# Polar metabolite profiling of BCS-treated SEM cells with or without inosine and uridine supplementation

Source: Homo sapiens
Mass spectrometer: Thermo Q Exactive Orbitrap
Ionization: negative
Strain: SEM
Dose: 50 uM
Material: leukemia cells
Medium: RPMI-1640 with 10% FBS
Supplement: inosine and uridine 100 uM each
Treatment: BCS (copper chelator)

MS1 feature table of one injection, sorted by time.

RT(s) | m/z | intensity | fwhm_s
860 | 127.078 | 2.4e4 | 14
860 | 126.906 | 2.1e4 | 16
860 | 104.036 | 2.0e4 | 8
860 | 138.943 | 1.9e4 | 16
861 | 272.883 | 2.1e5 | 108
861 | 228.161 | 2.4e4 | 26
861 | 309.916 | 2.3e4 | 24
863 | 257.925 | 5.3e4 | 239
863 | 196.904 | 4.2e4 | 57
863 | 173.083 | 3.5e4 | 122
863 | 143.036 | 2.6e4 | 13
863 | 419.047 | 2.6e4 | 6
863 | 468.959 | 2.5e4 | 17
863 | 199.955 | 2.4e4 | 39
864 | 373.041 | 1.1e5 | 15
864 | 192.912 | 4.7e4 | 48
864 | 77.970 | 2.4e4 | 31
864 | 244.987 | 2.2e4 | 35
864 | 541.067 | 2.2e4 | 23
864 | 257.030 | 2.2e4 | 33
864 | 258.008 | 2.1e4 | 18
865 | 183.000 | 2.8e4 | 47
865 | 383.967 | 2.4e4 | 24
865 | 154.089 | 2.0e4 | 13
866 | 80.965 | 7.6e5 | 8
866 | 507.063 | 7.6e4 | 38
866 | 151.041 | 2.8e4 | 55
866 | 165.032 | 2.2e4 | 42
866 | 501.216 | 1.8e4 | 7
869 | 168.083 | 2.8e4 | 37
869 | 274.880 | 2.7e4 | 28
869 | 188.021 | 2.0e4 | 11
869 | 194.928 | 2.0e4 | 11
870 | 169.099 | 2.9e4 | 18
870 | 374.044 | 2.2e4 | 7
870 | 150.003 | 2.2e4 | 28
870 | 153.008 | 1.8e4 | 12
871 | 130.052 | 2.2e4 | 21
871 | 609.097 | 1.9e4 | 18
872 | 153.993 | 2.4e4 | 19
